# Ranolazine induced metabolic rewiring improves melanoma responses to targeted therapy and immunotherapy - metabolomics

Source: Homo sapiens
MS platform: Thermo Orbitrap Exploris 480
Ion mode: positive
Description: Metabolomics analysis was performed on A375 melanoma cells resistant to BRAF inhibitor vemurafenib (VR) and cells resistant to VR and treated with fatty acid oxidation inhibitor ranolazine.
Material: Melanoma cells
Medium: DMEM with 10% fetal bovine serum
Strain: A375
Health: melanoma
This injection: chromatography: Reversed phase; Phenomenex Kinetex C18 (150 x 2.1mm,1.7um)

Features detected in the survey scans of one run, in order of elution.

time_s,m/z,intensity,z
1,290.887,3.0e5,-
1,129.979,1.1e5,-
1,86.506,9.5e4,-
1,210.468,7.3e4,-
2,98.014,9.7e5,-
2,144.982,9.2e5,-
2,90.007,8.4e5,-
2,105.520,7.7e5,-
2,328.915,6.5e5,1
2,111.969,6.3e5,-
2,143.959,4.7e5,-
2,138.480,4.6e5,-
2,90.005,4.4e5,-
2,97.969,3.7e5,-
2,112.967,3.0e5,-
2,227.410,2.9e5,-
2,157.974,2.4e5,-
2,158.972,1.0e5,-
2,359.819,9.5e4,-
2,78.500,9.4e4,-
2,336.803,8.6e4,-
2,90.509,7.9e4,-
2,125.964,7.3e4,-
2,303.904,7.0e4,-
2,84.960,5.7e4,-
2,252.937,5.7e4,-
2,153.127,5.5e4,-
2,180.990,1.0e6,1
2,139.963,1.0e6,-
2,109.023,8.0e5,-
2,305.899,5.3e5,-
2,146.980,4.4e5,-
2,142.959,4.1e5,-
2,286.892,1.9e5,-
2,246.862,1.8e5,-
2,77.001,1.7e5,-
2,264.873,1.4e5,-
2,77.500,1.1e5,-
2,318.792,8.4e4,-
2,333.931,7.8e4,-
2,122.964,7.4e4,-
2,85.007,7.0e4,-
2,326.920,6.8e4,-
2,126.972,7.2e5,-
2,113.030,3.1e5,-
2,119.029,2.0e5,-
2,141.962,1.4e5,-
2,101.071,1.1e5,-
2,143.963,9.3e4,-
2,125.530,9.1e4,-
2,100.039,7.7e4,-
2,300.921,6.8e4,-
2,163.984,6.8e4,-
2,295.871,6.5e4,-
2,133.927,6.1e4,-
2,123.964,5.8e4,-
2,101.012,1.3e5,-
2,112.029,8.8e4,-
2,153.993,7.5e4,-
2,170.488,7.4e4,-
2,213.946,7.2e4,-
3,107.020,2.7e5,-
3,593.158,8.7e4,-
3,127.972,7.2e4,-
3,86.060,6.1e4,-
3,89.003,6.0e4,-
3,168.999,5.0e4,-
3,223.988,6.3e5,-
3,195.993,5.7e5,-
3,167.999,4.0e5,-
3,154.967,4.0e5,-
3,277.860,1.3e5,-
3,87.506,8.5e4,-
3,140.951,7.9e4,-
3,142.956,7.1e4,-
3,196.994,6.6e4,-
3,123.044,6.0e4,-
3,154.979,5.6e4,-
3,251.929,5.6e4,-
3,204.087,5.2e4,-
3,211.169,8.2e4,-
3,298.086,7.8e4,-
3,132.102,7.5e4,-
3,139.003,6.1e4,-
3,201.149,6.1e4,-
3,155.967,5.7e4,-
3,102.536,4.9e4,-
3,96.011,1.1e5,-
3,74.060,1.0e5,-
3,193.989,9.6e4,-
3,182.990,8.2e4,-
3,211.941,5.5e4,-
4,72.937,8.5e4,-
4,102.509,7.7e4,-
4,181.995,5.9e4,-
4,197.117,5.5e4,-
4,139.112,6.4e4,-
4,184.986,9.0e5,-
4,268.264,6.7e4,-
4,163.133,6.6e4,-
4,136.062,5.8e4,-
4,72.044,5.5e4,-
5,131.974,8.3e5,-
5,149.940,7.4e4,-
5,179.103,6.9e4,-
5,106.022,6.7e4,-
5,129.055,6.2e4,-
5,403.215,6.1e4,-
5,87.505,5.2e4,-
5,119.029,1.7e5,-
5,69.495,8.3e4,-
6,181.996,6.5e4,-
6,71.029,5.7e4,-
6,68.993,1.2e6,-
6,215.164,5.9e4,-
6,115.964,2.9e5,-
6,143.959,2.0e5,-
6,243.159,5.1e4,-
6,209.154,5.1e4,-
6,112.520,7.3e4,-
6,111.044,5.6e4,-
7,185.117,6.4e4,-
7,279.159,5.9e4,-
7,241.180,5.9e4,-
7,101.011,5.8e4,-
7,283.227,4.9e4,-
7,133.079,5.9e4,-
7,417.212,5.3e4,-
7,90.028,5.1e4,-
8,118.050,5.9e4,-
8,225.196,5.3e4,-
8,119.029,1.1e5,-
9,88.004,5.8e4,-
9,102.034,5.3e5,-
10,69.994,4.9e4,-
10,300.061,5.3e4,-
10,67.996,5.0e4,-
10,270.243,5.1e4,-
11,112.520,5.4e4,-
11,84.028,5.1e4,-
11,403.248,5.7e4,-
11,159.102,5.4e4,-
11,173.081,5.2e4,-
12,209.154,5.2e4,-
12,166.107,5.2e4,-
12,239.149,5.1e4,-
12,111.020,1.2e6,-
12,113.029,1.1e5,-
12,88.023,5.2e4,-
13,151.097,5.5e4,-
13,173.985,5.0e4,-
13,137.060,5.1e4,-
13,113.029,1.0e5,-
14,193.989,5.5e4,-
14,186.112,6.3e4,-
14,303.884,6.4e4,-
14,127.112,6.4e4,-
15,190.993,4.9e4,-
15,74.032,5.5e4,-
15,111.020,1.2e6,-
15,97.534,5.1e4,-
16,125.060,5.5e4,-
16,255.196,5.8e4,-
16,101.011,5.1e4,-
16,194.115,3.3e5,-
16,236.939,9.7e4,-
17,184.961,5.0e4,-
17,172.152,4.8e4,-
17,158.081,7.3e4,-
17,92.522,5.4e4,-
17,149.956,8.5e4,-
17,93.034,7.8e4,-
17,159.965,7.2e4,-
17,133.927,5.2e4,-
17,213.149,5.2e4,-
18,171.102,7.9e4,-
18,214.180,6.2e4,-
18,168.102,5.0e4,-
19,183.102,8.4e4,-
19,90.507,7.3e5,-
19,136.076,7.2e4,-
19,119.029,1.0e5,-
19,150.014,9.0e4,-
19,403.250,7.0e4,-
19,156.138,5.7e4,-
19,107.518,5.2e4,-
20,227.408,1.3e5,-
20,142.086,6.8e4,-
20,90.028,5.4e4,-
20,119.029,8.4e4,-
20,112.520,5.1e4,-
21,113.029,8.8e4,-
21,97.534,6.2e4,-
21,186.131,6.2e4,-
21,102.536,5.2e4,-
21,90.507,6.8e5,-
21,108.518,5.1e4,-
21,170.154,5.1e4,-
21,83.517,4.8e4,-
22,88.023,6.1e4,-
22,250.612,5.6e4,-
22,403.215,5.5e4,-
22,186.185,6.9e4,-
22,125.096,6.2e4,-
22,156.066,4.9e4,-
22,90.507,7.3e5,-
22,85.076,5.6e4,-
22,610.184,5.4e4,-
22,160.964,5.1e4,-
23,113.029,9.8e4,-
23,224.063,6.0e4,-
24,127.087,1.4e5,-
24,155.993,5.9e4,-
24,159.962,4.8e4,-
24,102.128,6.5e4,-
24,279.232,5.4e4,-
24,153.127,5.2e4,-
24,155.070,7.8e4,-
24,200.201,5.5e4,-
24,136.062,5.3e4,-
24,111.039,4.9e4,-
25,201.976,4.9e4,-
25,119.029,7.5e4,-
25,107.518,4.9e4,-
26,171.102,8.1e4,-
26,151.112,4.9e4,-
27,267.232,7.3e4,-
27,155.992,5.5e4,-
27,90.507,6.0e5,-
27,85.065,5.8e4,-
27,112.520,5.7e4,-
28,406.241,5.2e4,-
28,300.061,5.0e4,-
28,146.081,5.7e4,-
29,111.044,6.1e4,-
29,173.081,5.0e4,-
29,113.029,9.1e4,-
29,155.993,5.4e4,-
29,90.507,5.8e5,-
29,82.022,9.8e4,-
29,111.039,5.7e4,-
29,85.076,5.4e4,-
29,179.107,4.9e4,-
30,143.107,8.2e4,-
30,211.133,5.3e4,-
30,171.102,8.0e4,-
30,199.133,4.9e4,-
31,125.536,5.4e4,-
31,102.553,5.1e4,-
31,204.967,5.0e4,-
31,173.030,6.8e4,-
31,69.045,5.3e4,-
31,84.960,5.5e4,-
31,227.164,4.9e4,-
32,155.994,5.7e4,-
32,137.096,5.4e4,-
32,119.029,8.9e4,-
32,130.123,7.2e4,-
32,403.250,6.1e4,-
32,185.117,5.5e4,-
33,98.016,6.7e4,-
33,391.284,5.4e4,-
33,249.593,5.9e4,-
33,197.154,6.6e4,-
33,171.102,6.2e4,-
33,111.522,8.9e4,-
33,87.044,7.7e4,-
33,84.028,4.8e4,-
34,159.965,6.6e4,-
34,113.029,9.1e4,-
34,83.037,2.1e5,-
34,239.149,6.3e4,-
35,130.008,4.8e5,-
35,74.032,3.6e5,-
35,143.040,3.5e5,-
35,176.013,2.3e5,-
35,120.024,2.2e5,-
35,100.011,1.7e5,-
35,148.019,1.6e5,-
35,172.018,1.5e5,-
35,207.985,1.4e5,-
35,139.075,8.4e4,-
35,199.029,8.2e4,-
35,198.001,7.5e4,-
35,102.013,6.8e4,-
35,215.993,5.8e4,-
35,106.992,5.6e4,-
35,610.185,5.3e4,-
35,94.545,3.4e5,-
35,97.055,9.2e4,-
35,192.976,8.7e4,-
35,185.983,8.3e4,-
35,151.950,8.2e4,-
35,242.623,6.3e4,-
35,227.944,4.9e4,-
35,74.531,9.0e5,-
35,83.039,6.2e5,-
35,94.546,3.9e5,-
35,152.036,2.7e5,-
35,94.547,2.4e5,-
35,91.542,2.0e5,-
35,82.014,1.7e5,-
35,149.953,1.5e5,-
35,100.025,1.4e5,-
35,169.046,1.4e5,-
35,255.939,1.3e5,-
35,233.618,1.0e5,-
35,97.053,9.6e4,-
35,111.519,9.3e4,-
35,103.552,8.0e4,-
35,153.949,5.1e4,-
35,194.975,4.9e4,-
36,96.553,9.8e5,-
36,71.029,9.4e5,-
36,110.009,6.7e5,1
36,74.032,6.6e5,-
36,102.553,6.5e5,-
36,123.040,5.0e5,1
36,95.044,4.9e5,-
36,74.033,2.9e5,-
36,89.545,2.2e5,-
36,71.529,1.2e5,-
36,190.979,1.1e5,-
36,250.961,1.1e5,-
36,72.028,9.3e4,-
36,84.038,7.9e4,-
36,242.000,6.6e4,-
36,265.016,6.2e4,-
36,103.053,5.0e4,-
36,128.019,6.9e5,1
36,97.552,1.5e5,-
36,325.161,1.2e5,-
36,91.045,7.9e4,-
36,85.045,7.7e4,-
36,141.051,6.8e4,-
36,129.139,5.0e4,-
36,147.113,6.4e5,-
36,168.051,6.1e4,-
37,146.165,8.0e5,1
37,204.957,7.8e5,1
37,304.894,6.2e5,-
37,372.882,3.5e5,-
37,236.907,2.7e5,-
37,156.042,1.4e5,-
37,220.934,1.0e5,-
37,342.930,9.9e4,-
37,408.919,8.5e5,1
37,340.932,7.4e5,-
37,476.907,6.2e5,1
37,544.894,5.6e5,1
37,612.882,4.8e5,1
37,440.869,3.9e5,-
37,156.077,3.8e5,-
37,748.856,3.5e5,-
37,140.068,3.3e5,-
37,508.857,2.8e5,-
37,816.844,2.7e5,1
37,218.186,1.4e5,-
37,952.819,1.4e5,-
37,733.847,1.3e5,-
37,963.816,1.1e5,-
37,259.064,1.0e5,-
37,680.869,4.3e5,1
37,725.861,3.7e5,2
37,691.866,3.6e5,-
37,657.873,2.9e5,-
37,793.847,2.7e5,2
37,884.831,2.6e5,-
37,929.823,2.5e5,1
37,576.845,2.5e5,-
37,895.829,2.2e5,-
37,623.879,2.2e5,-
37,191.077,2.1e5,-
37,861.835,2.0e5,2
37,89.107,1.9e5,-
37,193.131,1.9e5,-
37,707.841,1.9e5,-
37,809.822,1.8e5,-
37,185.115,1.8e5,-
37,692.367,1.4e5,-
37,877.810,1.3e5,-
37,835.829,1.3e5,-
37,665.860,1.1e5,-
37,869.822,1.1e5,-
37,673.847,1.0e5,-
37,896.330,9.5e4,-
37,383.204,3.5e5,-
37,759.854,2.8e5,2
37,195.099,2.7e5,-
37,827.841,2.6e5,-
37,72.081,2.3e5,-
37,644.832,2.2e5,-
37,493.202,2.1e5,-
37,173.078,2.0e5,-
37,741.835,1.7e5,-
37,122.058,1.7e5,-
37,139.048,1.7e5,-
37,92.981,1.6e5,-
37,609.371,1.5e5,-
37,200.081,1.4e5,-
